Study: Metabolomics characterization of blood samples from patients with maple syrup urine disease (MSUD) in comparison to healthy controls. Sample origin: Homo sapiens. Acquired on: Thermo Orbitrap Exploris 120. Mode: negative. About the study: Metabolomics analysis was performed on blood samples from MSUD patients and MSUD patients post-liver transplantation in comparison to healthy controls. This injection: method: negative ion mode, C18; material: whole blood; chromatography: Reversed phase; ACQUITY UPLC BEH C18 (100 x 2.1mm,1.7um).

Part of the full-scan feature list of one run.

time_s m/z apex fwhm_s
378 840.5307 1.1e6 4
378 850.5590 7.8e5 3
378 297.2070 5.4e5 4
378 118.9257 5.4e5 5
378 460.2828 4.1e5 3
378 399.1162 3.8e5 4
378 443.0979 2.9e5 2
378 709.5048 1.2e6 5
378 410.1613 1.1e6 4
378 133.9226 7.9e5 10
378 719.5344 7.7e5 7
378 778.5590 6.9e5 14
378 824.5440 6.5e5 4
378 510.2358 6.5e5 3
378 659.5123 5.6e5 5
378 465.3092 5.6e5 2
378 146.9582 3.0e5 6
379 536.2514 1.5e6 3
379 281.2484 1.2e6 6
379 735.5208 8.9e5 5
379 197.8179 7.1e5 6
379 255.2328 6.7e5 6
379 563.2703 6.0e5 2
379 393.1714 5.1e5 7
379 300.7486 4.2e5 15
379 802.5587 3.2e5 2
379 522.2827 2.2e6 4
379 745.5566 7.2e5 17
379 183.0125 6.9e5 10
379 301.2169 5.6e5 2
379 397.3069 5.0e5 3
379 356.2259 4.8e5 3
379 201.1127 3.2e5 3
380 774.5284 3.5e6 8
380 295.2276 2.2e6 3
380 151.8732 1.9e6 28
380 714.5067 1.5e6 6
380 136.8618 1.1e6 3
380 293.1886 5.5e5 3
380 496.2675 4.1e5 2
380 143.8643 4.1e5 4
380 822.4579 3.8e5 6
380 685.5285 3.5e5 4
380 156.8649 2.8e6 4
380 283.2277 1.8e6 2
380 337.2050 8.0e5 4
380 688.4912 7.3e5 10
380 134.8874 4.9e5 3
380 712.4680 3.6e5 4
381 738.4840 2.2e6 8
381 748.5125 1.6e6 7
381 483.2716 9.9e5 4
381 363.2094 2.9e6 2
381 388.2522 2.0e6 5
381 571.2877 1.8e6 5
381 487.3662 1.1e6 1
381 549.3127 9.4e5 2
381 514.3850 8.9e5 2
381 490.0706 7.4e5 2
381 381.2313 4.1e5 2
381 552.1997 4.0e5 2
381 311.9745 3.8e5 17
382 494.2412 3.2e6 3
382 597.3035 2.8e6 6
382 340.2852 1.5e6 3
382 403.2807 1.2e6 2
382 521.2599 1.2e6 2
382 466.2931 6.7e5 3
382 504.2699 4.9e5 4
382 103.0390 3.3e5 14
382 566.3454 3.4e6 5
382 397.1578 1.7e6 6
382 356.2802 1.5e6 3
382 197.8572 1.5e6 6
382 583.3355 1.1e6 3
382 197.7966 8.7e5 4
382 424.1769 8.0e5 5
382 277.1226 6.4e5 4
382 520.2566 5.5e5 2
382 407.1870 5.0e5 6
383 396.0921 3.3e6 2
383 198.8078 3.3e6 40
383 329.1861 3.1e6 2
383 398.0889 1.7e6 2
383 200.8049 1.6e6 20
383 169.8627 1.4e6 4
383 331.1832 9.9e5 2
383 179.8915 5.0e5 2
383 689.4948 3.5e5 4
383 435.2510 3.5e5 6
383 193.8098 3.2e5 10
383 406.2626 3.2e6 5
383 791.5186 1.6e6 9
383 360.2386 3.0e6 3
383 335.2168 2.7e6 2
383 358.2417 2.3e6 3
383 303.2326 2.2e6 3
383 790.5151 1.7e6 7
383 251.2379 1.7e6 2
383 367.2637 1.3e6 2
383 360.2667 9.5e5 2
383 329.2482 9.0e5 3
383 134.8873 6.3e5 5
383 378.2776 6.1e5 2
383 740.5231 5.7e5 6
383 91.0191 5.4e5 17
383 394.2180 3.1e5 4
383 116.9232 3.0e5 4
384 114.9330 1.4e6 58
384 800.5433 9.6e5 7
384 353.2154 6.9e5 8
384 253.2171 6.3e5 7
384 367.2434 5.9e5 4
384 391.2615 5.9e5 4
384 467.2929 4.9e5 3
384 367.2309 4.1e5 5
384 315.2538 3.5e5 5
384 88.0393 3.1e5 16
384 450.2982 2.2e6 3
384 365.2458 9.6e5 3
384 267.2329 9.4e5 2
384 118.9259 9.2e5 14
384 384.2571 5.9e5 3
384 329.2332 4.4e5 4
384 218.8737 3.1e5 5
385 173.0811 3.5e5 9
385 321.2199 1.8e6 3
385 621.3337 7.0e5 3
385 348.2388 6.8e5 2
385 239.2377 5.8e5 2
385 283.2639 4.8e5 3
385 353.1789 3.9e5 4
385 162.8767 3.5e5 23
386 159.9781 3.7e6 55
386 117.9276 3.3e6 17
386 159.0108 1.4e6 11
386 115.9421 1.2e6 30
386 138.8891 1.1e6 15
386 130.9280 1.0e6 18
386 538.2671 8.2e5 3
386 207.0505 4.7e5 21
386 833.5185 4.2e5 24
386 514.3050 3.9e5 2
386 160.8788 3.7e5 19
386 130.0500 3.0e5 3
386 115.9436 1.1e6 11
386 158.9666 6.8e5 7
386 197.7959 6.1e5 4
386 311.2592 6.0e5 2
387 604.3628 1.9e6 2
387 325.2745 1.5e6 2
387 551.3281 1.4e6 2
387 136.8979 8.3e5 11
387 131.9146 6.7e5 14
387 158.9820 6.4e5 2
387 700.5278 5.0e5 5
387 136.9196 4.1e5 17
387 115.9236 3.5e5 2
387 179.9458 3.4e5 12
387 158.9389 1.5e6 10
387 111.0189 1.4e6 46
387 184.9266 7.8e5 15
387 206.7887 4.0e5 13
387 100.9138 3.3e5 15
387 160.8041 3.1e5 13
387 218.9649 3.0e5 5
388 134.8642 2.9e6 57
388 524.2982 2.0e6 4
388 773.5322 5.2e5 12
388 163.8461 3.0e5 3
388 770.5314 3.0e5 3
389 195.7998 6.4e5 19
389 818.5332 4.7e5 15
389 125.8722 4.2e5 13
389 180.8412 4.1e5 15
389 492.1080 3.5e5 4
389 283.1103 2.1e6 6
389 253.2535 1.6e6 2
389 197.7580 1.2e6 9
389 195.7592 1.2e6 34
389 241.7576 1.0e6 18
389 357.2175 9.6e5 2
389 424.1235 7.2e5 2
389 199.7533 6.0e5 17
389 199.8584 5.9e5 11
389 522.2720 5.5e5 3
389 90.9871 5.0e5 23
389 384.2363 4.5e5 2
389 390.2677 4.3e5 7
389 124.8903 3.8e5 4
389 195.8017 3.5e5 6
390 362.2544 2.3e6 3
390 171.8598 1.2e6 10
390 418.0710 8.9e5 2
390 155.9102 6.1e5 15
390 167.8360 3.4e5 10
390 143.8642 3.1e5 13
390 221.8884 2.3e6 12
390 117.9353 1.6e6 57
390 197.8601 1.1e6 15
390 416.0739 1.0e6 2
390 195.8624 9.8e5 24
390 374.1315 8.0e5 4
390 355.1579 6.6e5 3
390 197.8163 5.7e5 11
390 191.8544 4.7e5 10
390 195.8210 4.4e5 11
390 199.8151 4.3e5 3
390 175.8390 4.2e5 12
390 381.2466 3.7e5 7
390 303.0955 3.4e5 29
391 219.8913 2.9e6 11
391 442.0895 2.7e6 3
391 266.8038 1.8e6 13
391 139.0061 1.7e6 58
391 87.0024 1.6e6 53
391 400.1471 1.5e6 2
391 134.9213 1.3e6 21
391 381.1734 1.1e6 3
391 134.8877 7.8e5 4
391 446.0834 7.5e5 3
391 146.9579 4.6e5 10
391 346.7273 4.2e5 14
391 178.8435 3.8e5 12
391 418.6627 3.8e5 10
391 284.1138 3.4e5 5
391 82.9723 3.4e5 3
391 160.9730 3.7e6 16
391 599.3193 3.5e6 8
391 101.9327 2.6e6 18
391 134.8653 2.3e6 8
391 133.9226 2.3e6 13
391 134.8963 1.9e6 5
391 281.2484 1.7e6 3
391 98.9381 1.2e6 14
391 393.2775 1.0e6 3
391 197.8181 7.5e5 21
391 427.7103 6.6e5 11
391 118.8988 5.2e5 16
391 400.6914 5.1e5 9
391 146.9710 5.0e5 8
391 518.1413 4.7e5 2
391 416.6656 4.4e5 14
391 340.7360 4.2e5 8
391 218.1028 4.0e5 15
391 152.8712 3.5e5 7
391 153.9039 3.3e5 8
391 162.8003 2.9e5 18
392 179.8397 3.1e6 49
392 169.8626 1.7e6 10
392 177.8441 1.3e6 7
392 195.7573 7.5e5 8
392 371.7492 6.2e5 10
392 220.8707 6.1e5 12
392 358.7071 5.9e5 9
392 788.5435 4.2e5 7
392 458.6502 4.1e5 13
392 476.6208 3.7e5 9
392 503.6402 3.4e5 7
392 228.9025 3.2e5 19
392 134.8887 3.1e5 7
392 96.9210 3.2e6 14
392 282.7776 1.2e6 13
392 202.8020 4.1e5 16
392 215.8681 3.7e5 14
392 98.9480 3.5e5 12
392 294.8035 3.5e5 8
392 501.6426 3.1e5 8
392 161.8491 2.9e5 22
393 223.8855 1.0e6 12
393 778.5146 6.4e5 6
393 302.7458 5.9e5 8
393 313.2748 5.5e5 3
393 86.0060 4.8e5 11
393 292.8067 3.4e5 11
393 384.7177 3.4e5 7
393 286.7719 1.2e6 14
393 353.7782 6.6e5 9
394 353.3057 7.9e5 4
394 752.4990 4.9e5 6
394 844.5490 4.9e5 6
394 485.6689 3.4e5 11
394 657.2776 3.0e5 3
394 842.5465 8.4e5 6
394 852.5746 5.4e5 5
394 460.6473 4.4e5 10
394 454.7297 3.4e5 11
395 209.9485 3.7e6 12
395 182.9294 1.7e6 14
395 134.8964 1.2e6 2
395 816.5313 7.9e5 5
395 351.7812 4.9e5 13
395 324.7622 4.0e5 11
395 378.8000 3.3e5 9
395 126.8800 3.0e5 5
395 754.4986 3.0e5 4
395 135.9199 3.0e6 9
395 342.7331 6.6e5 14
395 228.8130 5.4e5 14
395 429.7073 5.1e5 8
395 402.6887 4.7e5 13
395 360.7042 4.5e5 15
395 359.0747 2.9e5 21
395 843.5499 7.8e5 6
395 558.3323 7.1e5 4
395 326.7593 6.7e5 12
395 243.7549 6.1e5 23
395 568.3613 5.8e5 3
395 197.7967 5.5e5 10
395 826.5599 4.9e5 12
395 869.5651 3.8e5 6
395 462.6444 3.3e5 7
395 534.5791 3.3e5 8
395 528.6619 3.1e5 4
396 344.7301 8.3e5 13
396 168.8569 7.7e5 16
396 328.7563 6.0e5 13
396 508.3396 5.7e5 5
396 817.5344 5.6e5 4
396 340.8094 5.0e5 7
396 354.7864 4.1e5 12
396 146.9595 4.0e5 3
396 411.7367 3.3e5 12
396 487.6659 3.3e5 7
396 383.7291 3.2e5 5
396 474.6239 3.0e5 10
396 129.9748 3.2e6 11
396 146.9581 5.6e5 10
396 218.9648 3.8e5 29
396 277.8746 3.2e5 7
396 165.9391 3.2e5 7
397 744.5523 5.7e5 8
397 276.8326 3.3e5 9
397 473.2817 2.6e6 10
398 688.5477 4.4e5 7
398 479.2237 3.1e5 3
398 401.2399 1.3e6 14
398 446.1021 7.9e5 3
398 444.1052 7.4e5 2
398 402.1624 5.2e5 2
399 104.9528 3.7e6 43
399 374.2211 2.8e6 10
399 737.5362 2.8e6 7
399 802.5595 2.6e6 6
399 487.3048 1.8e6 8
399 819.5500 1.8e6 6
399 742.5384 1.5e6 6
399 747.5649 1.5e6 7
399 687.5437 1.2e6 6
399 850.4893 6.6e5 6
399 860.5181 4.8e5 7
399 261.1373 3.7e5 20
399 173.9254 3.5e5 28
399 866.4625 3.0e5 4
400 764.5557 9.1e5 7
400 877.5064 4.3e5 6
400 498.2269 3.4e5 13
401 489.3018 4.8e5 7
401 865.5016 3.5e5 3
401 130.0500 3.5e5 39
401 766.5151 3.8e6 10
401 716.5226 1.1e6 9
401 852.4897 6.4e5 9
401 488.3082 5.6e5 10
401 515.3268 4.9e5 10
401 828.5746 4.3e5 11
402 776.5439 2.2e6 10
402 851.4921 6.1e5 10
402 119.9700 4.8e5 26
402 824.4730 4.5e5 12
402 192.0660 4.4e5 8
402 834.5027 3.5e5 9
402 197.0216 1.2e6 55
402 821.5579 4.1e5 18
403 514.3235 1.8e6 9
403 158.9665 6.3e5 5
403 202.1079 4.2e5 5
403 197.7967 4.0e5 8
403 611.3107 3.8e5 10
403 173.0812 3.3e5 40
403 132.8991 2.3e6 3
403 190.0537 5.2e5 11
403 199.0186 5.2e5 25
403 717.5264 4.7e5 10
403 147.0290 3.5e5 32
403 201.1127 3.1e5 13
403 242.1759 3.0e5 2
404 132.8669 3.3e6 29
404 402.2434 3.9e5 11
404 138.0187 3.0e5 16
404 129.9747 3.8e6 4
404 104.9528 3.6e6 2
404 818.5469 7.3e5 9
404 115.9235 3.1e5 4
405 740.4995 5.3e5 9
405 303.1447 4.2e5 10
405 826.4723 4.0e5 8
405 221.0815 2.7e6 15
405 146.9581 5.2e5 9
405 381.9229 3.1e5 9
